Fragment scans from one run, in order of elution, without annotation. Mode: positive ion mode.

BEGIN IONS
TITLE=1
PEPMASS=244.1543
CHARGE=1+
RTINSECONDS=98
85.0652 77
113.0599 46
114.0915 100
115.0951 3
132.1019 18
END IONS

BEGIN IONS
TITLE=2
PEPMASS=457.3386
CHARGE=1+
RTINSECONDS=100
96.0811 13
113.1077 4
114.0915 100
131.1179 13
209.1651 7
226.1918 7
227.1753 48
228.1592 20
244.2019 17
327.2264 8
340.2583 13
357.2855 8
439.3283 13
440.3129 9
END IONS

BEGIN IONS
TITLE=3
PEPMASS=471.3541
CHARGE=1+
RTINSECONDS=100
63.9128 4
63.9164 27
96.0811 27
113.1075 4
114.0915 100
132.1021 11
209.1646 45
210.1490 4
226.1909 11
227.1752 60
228.1590 80
229.1621 4
245.1859 51
322.2493 32
323.2505 3
340.2592 32
341.2426 48
358.2697 64
359.2737 4
435.3289 4
453.3424 37
454.3311 15
471.3541 58
END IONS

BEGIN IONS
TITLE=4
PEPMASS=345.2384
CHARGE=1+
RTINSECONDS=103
96.0812 6
114.0915 100
132.1019 17
227.1752 9
228.1593 60
229.1620 3
245.1856 16
327.2276 24
END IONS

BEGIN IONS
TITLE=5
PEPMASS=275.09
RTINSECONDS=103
55.9350 3
61.0113 3
62.0190 5
69.0340 14
79.0215 12
90.9480 12
97.0287 68
105.9172 5
118.9249 4
122.0728 17
125.0236 18
133.9478 5
135.0805 11
135.9273 4
145.1011 10
149.0596 49
151.9586 15
173.0961 36
175.1116 5
183.0803 4
185.0962 10
187.0751 5
189.0905 3
191.0704 4
195.9487 9
201.0910 100
202.0942 5
203.1062 11
213.0905 14
219.0998 3
229.0858 66
257.0807 19
END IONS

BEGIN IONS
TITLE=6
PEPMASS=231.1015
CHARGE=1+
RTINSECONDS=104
57.0341 4
65.9318 5
83.0860 36
111.0808 5
143.0853 4
157.0866 8
157.1009 9
161.0956 5
171.0804 17
175.1115 6
185.0957 22
188.0834 9
189.0905 15
203.1069 10
213.0907 100
214.0950 5
231.1010 10
END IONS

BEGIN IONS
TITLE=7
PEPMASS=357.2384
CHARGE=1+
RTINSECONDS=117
64.0311 9
85.0652 22
96.0812 10
113.0599 18
114.0915 100
115.0948 4
132.1019 11
190.1223 7
207.1488 3
208.1333 22
227.1752 7
228.1592 25
245.1856 7
END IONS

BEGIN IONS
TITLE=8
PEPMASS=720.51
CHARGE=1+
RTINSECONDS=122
107.0678 1
203.8547 1
273.9909 1
364.6559 1
380.2512 2
475.3288 4
493.3370 2
720.5071 100
END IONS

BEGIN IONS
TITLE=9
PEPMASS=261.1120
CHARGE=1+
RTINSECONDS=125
149.0959 3
159.0805 11
159.1164 4
169.1018 4
173.0966 4
175.0746 10
177.0548 5
187.0754 3
187.1115 23
188.0831 100
189.0872 4
192.9620 6
193.9691 4
197.0963 5
200.0827 9
201.0905 3
203.0700 4
205.0857 6
215.1066 93
216.1104 6
228.0774 5
243.1019 4
261.1086 18
END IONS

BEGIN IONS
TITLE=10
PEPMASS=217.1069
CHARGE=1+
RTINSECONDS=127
55.0549 10
83.0496 20
83.0860 3
85.0652 5
87.0445 5
89.0237 5
89.0601 9
101.0600 14
111.0443 67
127.0754 7
129.0547 9
155.0702 100
156.0735 5
157.0109 11
173.0808 40
217.1068 23
END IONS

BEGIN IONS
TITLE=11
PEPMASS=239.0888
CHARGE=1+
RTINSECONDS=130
81.0703 4
89.0602 13
95.0859 4
132.0047 4
151.9438 3
197.9547 3
239.0885 100
END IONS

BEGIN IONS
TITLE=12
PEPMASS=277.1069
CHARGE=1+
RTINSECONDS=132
55.0185 6
114.0914 15
115.9214 3
147.0800 4
161.0591 6
161.0957 7
171.0803 41
175.0754 12
185.0959 6
189.0909 39
199.0749 37
213.0911 16
217.0857 100
218.0900 4
231.1010 30
241.0862 17
253.8809 5
END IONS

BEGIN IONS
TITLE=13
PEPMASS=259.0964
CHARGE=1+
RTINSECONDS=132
55.0186 18
143.0856 5
147.0804 13
155.0853 11
161.0596 21
161.0960 13
171.0802 67
172.0842 4
175.0753 13
185.0959 10
189.0910 50
190.0949 3
197.8896 3
199.0753 62
203.1073 4
207.8754 12
213.0904 26
216.0782 5
217.0860 100
218.0899 6
225.8861 5
231.1012 34
241.0857 10
259.0960 5
END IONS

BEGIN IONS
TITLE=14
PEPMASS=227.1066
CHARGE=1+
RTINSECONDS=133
97.1016 5
107.0857 6
114.0915 11
125.0961 7
157.1013 8
166.0777 6
169.1012 23
171.1167 5
181.1010 37
182.0727 7
197.0959 81
198.1011 7
199.1114 6
209.0960 100
210.0993 11
227.1067 27
END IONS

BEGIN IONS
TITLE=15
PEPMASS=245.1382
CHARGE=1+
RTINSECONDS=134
55.0549 24
57.0342 20
67.0549 14
69.0341 6
69.0705 5
79.0548 7
81.0704 8
83.0860 33
93.0702 5
97.1015 100
98.1047 3
107.0858 22
109.1014 4
125.0962 90
126.0997 5
135.0803 6
153.0908 3
171.1015 10
189.1120 19
245.1381 8
END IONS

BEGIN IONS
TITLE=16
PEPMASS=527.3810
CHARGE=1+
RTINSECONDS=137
96.0813 5
113.1076 3
114.0916 100
209.1650 8
227.1753 9
228.1595 38
245.1860 10
322.2492 4
340.2600 5
341.2431 17
358.2705 7
END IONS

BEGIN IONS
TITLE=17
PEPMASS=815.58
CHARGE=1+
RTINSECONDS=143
64.1118 6
815.5814 100
END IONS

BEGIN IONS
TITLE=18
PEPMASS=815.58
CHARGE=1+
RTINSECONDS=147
70.0765 1
275.7271 1
279.1089 1
431.7918 1
525.4402 1
542.0746 1
815.5803 100
END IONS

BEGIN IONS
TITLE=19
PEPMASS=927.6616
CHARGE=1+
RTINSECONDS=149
64.4789 1
927.6619 100
END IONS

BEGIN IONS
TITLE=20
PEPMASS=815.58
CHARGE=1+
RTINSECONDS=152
246.2351 1
340.0371 1
427.3597 1
671.3662 1
714.0397 1
747.7891 1
815.5807 100
END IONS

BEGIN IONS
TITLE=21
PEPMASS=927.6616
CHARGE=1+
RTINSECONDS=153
927.6610 100
END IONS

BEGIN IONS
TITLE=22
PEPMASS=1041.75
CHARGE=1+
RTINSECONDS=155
1040.7457 85
1041.7483 100
END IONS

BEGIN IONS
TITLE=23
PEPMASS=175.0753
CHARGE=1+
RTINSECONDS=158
91.0545 66
105.0701 4
107.0494 9
115.0541 12
117.0699 21
119.0856 17
129.0697 4
132.0569 26
133.0641 4
133.1012 5
135.0803 5
145.0645 4
147.0802 100
148.0834 6
160.0516 17
175.0751 57
END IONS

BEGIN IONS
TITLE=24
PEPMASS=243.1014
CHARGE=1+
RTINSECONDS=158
64.0627 4
131.0855 6
145.0647 5
145.1011 4
158.0721 4
159.0804 13
159.1165 29
169.1009 11
172.0878 11
173.0958 9
182.0726 3
187.1114 52
188.1148 5
197.0957 19
200.0826 11
201.0901 4
215.1062 100
216.1096 9
225.0905 5
228.0779 7
243.1011 31
END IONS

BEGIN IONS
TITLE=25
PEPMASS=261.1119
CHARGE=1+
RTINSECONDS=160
65.0312 4
65.0347 9
69.0338 4
69.0701 7
81.0700 2
95.0856 2
159.0802 3
159.1160 8
165.0538 4
169.0999 2
173.0956 9
175.0746 2
177.0514 2
182.0722 3
187.1117 19
191.0339 7
192.9613 8
197.0955 10
199.9084 2
201.0908 32
215.1067 41
216.1098 4
225.0896 3
228.0758 2
233.1172 2
243.1008 29
254.3057 2
261.1104 100
END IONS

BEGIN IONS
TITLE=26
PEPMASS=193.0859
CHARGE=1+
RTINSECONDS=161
63.9625 11
91.0545 4
105.0705 5
133.0651 4
133.1007 4
147.0802 30
147.1166 4
175.0752 100
176.0788 7
193.0858 16
END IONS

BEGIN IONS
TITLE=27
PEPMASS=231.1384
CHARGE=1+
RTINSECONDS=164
69.0342 6
69.0706 20
81.0704 37
93.0704 15
95.0857 21
109.0652 67
110.0733 35
119.0859 6
121.0650 40
122.0730 43
123.0809 39
133.1013 6
135.0806 90
142.0777 15
143.0856 13
145.1011 11
147.0807 18
157.1015 29
161.0963 35
161.1329 7
171.1169 12
173.0962 22
175.0758 6
175.1116 31
185.0958 27
185.1324 25
189.0909 16
189.1275 31
198.1043 7
203.1074 7
203.1434 34
208.9427 11
213.0917 19
213.1272 50
226.9543 6
231.1380 100
END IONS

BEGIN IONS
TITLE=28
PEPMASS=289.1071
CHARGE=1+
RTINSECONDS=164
69.0707 4
81.0704 5
107.0855 4
121.0291 6
149.9046 4
153.0184 6
155.0860 7
159.0804 8
173.0954 7
183.0805 33
199.0383 5
201.0905 8
205.0501 5
211.0747 41
212.0822 9
215.0344 7
215.0678 6
219.0642 9
221.0444 8
227.0718 5
229.0499 23
229.0725 10
229.0849 8
233.0449 8
239.0699 77
247.0972 5
256.0725 42
257.0802 31
271.0962 100
272.0988 5
END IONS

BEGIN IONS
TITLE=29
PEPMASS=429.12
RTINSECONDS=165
63.8970 62
63.9007 9
96.0811 7
114.0913 100
115.0944 6
154.1538 4
176.0447 17
204.0221 4
204.0390 32
209.1640 13
217.0473 21
228.1587 10
231.0636 35
248.0624 6
END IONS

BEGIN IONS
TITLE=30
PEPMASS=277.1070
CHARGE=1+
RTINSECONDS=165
161.0599 3
185.0960 3
189.0546 6
195.0802 6
205.0492 15
213.0908 7
217.0493 3
235.0598 96
236.0633 6
259.0961 11
277.1067 100
END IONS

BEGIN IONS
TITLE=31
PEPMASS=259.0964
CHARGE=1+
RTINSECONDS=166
109.0285 4
137.0231 100
138.0262 4
155.0336 67
157.1008 3
159.0802 4
185.0958 12
187.1114 8
200.0826 3
213.0907 33
214.0952 3
215.1064 12
231.1012 8
241.0854 13
244.0732 3
259.0962 7
END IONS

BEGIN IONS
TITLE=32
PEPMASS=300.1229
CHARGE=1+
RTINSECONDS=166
64.0704 36
114.0913 5
136.0392 100
173.0946 3
185.0958 15
187.1115 12
197.0957 15
198.0671 3
199.0745 3
213.0906 41
215.1068 15
230.1175 11
240.1015 11
241.0854 75
242.0898 4
258.1122 64
259.1162 4
267.0895 5
300.1228 11
END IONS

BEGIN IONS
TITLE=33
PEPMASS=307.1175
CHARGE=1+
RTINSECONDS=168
81.0701 4
93.0699 11
95.0860 4
107.0856 5
109.1012 3
121.0646 15
133.0643 3
145.0639 4
145.1007 3
147.0804 3
157.1007 4
159.0808 12
161.0959 6
173.0958 15
175.1113 5
183.0804 11
185.0957 5
187.0752 12
191.1057 4
201.0910 36
203.1063 24
211.0754 12
213.0912 5
215.0699 20
229.0855 74
233.1165 100
234.1202 5
239.0687 5
247.0953 4
257.0804 68
258.0850 4
261.1114 4
275.0908 5
289.1062 19
293.1017 6
END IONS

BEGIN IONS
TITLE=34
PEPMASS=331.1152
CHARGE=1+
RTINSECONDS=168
58.0241 2
85.0651 4
114.0913 23
147.0801 4
164.0710 2
173.0945 3
213.1268 3
231.1377 12
265.0120 2
285.8516 3
331.1142 100
END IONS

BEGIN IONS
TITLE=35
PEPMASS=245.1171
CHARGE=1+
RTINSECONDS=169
69.0705 6
105.0701 9
107.0857 7
119.0853 22
121.1022 6
131.0855 10
133.1010 17
143.0852 10
145.1011 9
147.0802 19
147.1168 19
157.1010 25
159.0806 7
161.0596 22
161.0957 30
161.1326 35
171.1170 33
173.1322 10
175.0759 18
175.1113 43
181.1012 10
185.1314 7
185.9653 6
189.0914 9
189.1269 35
194.9394 8
199.0738 6
199.1111 47
203.0696 10
203.1064 12
209.0966 6
217.1219 100
221.9308 8
227.1069 36
230.9078 9
245.1170 78
END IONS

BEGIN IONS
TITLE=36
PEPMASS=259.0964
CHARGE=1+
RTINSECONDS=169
114.0917 4
137.0231 100
138.0263 3
155.0336 68
157.1010 4
159.0808 6
159.1171 3
167.0852 4
169.1011 16
171.0807 4
175.1110 5
180.8881 3
182.0719 4
185.0956 14
187.1117 7
197.0947 5
197.8904 5
199.0755 4
199.1118 21
200.0819 5
200.1191 36
202.0989 4
207.8755 14
213.0906 38
213.1264 33
215.1067 7
217.1216 21
225.8860 17
226.8862 3
227.1069 6
231.0433 5
231.1017 7
241.0856 43
241.1224 5
253.8811 4
259.0968 46
END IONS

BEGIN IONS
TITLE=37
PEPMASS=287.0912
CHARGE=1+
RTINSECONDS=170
199.0752 4
227.0691 11
227.1058 4
228.0776 3
245.0438 3
255.0648 9
272.0674 100
273.0710 9
287.0907 20
END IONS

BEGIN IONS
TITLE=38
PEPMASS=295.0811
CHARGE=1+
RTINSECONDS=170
64.9609 5
179.0700 5
207.0647 20
217.0491 8
221.0803 6
231.0650 5
233.0800 26
234.9883 4
235.0596 100
236.0636 7
249.0752 25
277.0700 5
END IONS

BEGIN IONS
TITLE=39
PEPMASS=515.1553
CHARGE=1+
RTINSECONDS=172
114.0913 11
127.0390 7
145.0282 24
177.0544 100
178.0575 7
END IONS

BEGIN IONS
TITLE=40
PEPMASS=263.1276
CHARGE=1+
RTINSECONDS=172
69.0704 14
79.0546 14
85.0287 4
88.0760 4
93.0700 5
117.0694 4
121.1009 5
133.1015 5
135.0436 6
135.0800 4
143.0859 4
147.0794 3
153.0547 4
159.0799 4
161.0594 6
161.0958 4
171.1164 13
175.0751 7
175.1114 13
177.0549 7
185.0958 3
189.0546 17
189.1271 16
199.1116 19
202.8967 3
203.1075 5
207.0649 30
209.0940 4
217.1219 100
218.1250 5
220.9051 4
227.1062 20
235.1325 7
245.1167 54
245.1534 4
263.1264 44
END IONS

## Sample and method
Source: Euphorbiaceae
Instrument: Q-Exactive Plus
Preparation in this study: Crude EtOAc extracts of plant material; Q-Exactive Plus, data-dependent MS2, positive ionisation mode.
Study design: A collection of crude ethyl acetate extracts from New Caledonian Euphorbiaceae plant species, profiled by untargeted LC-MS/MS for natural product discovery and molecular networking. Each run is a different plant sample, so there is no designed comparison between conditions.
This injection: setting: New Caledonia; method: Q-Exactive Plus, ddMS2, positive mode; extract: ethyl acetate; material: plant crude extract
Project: New Caledonian Euphorbiaceae part1
Repository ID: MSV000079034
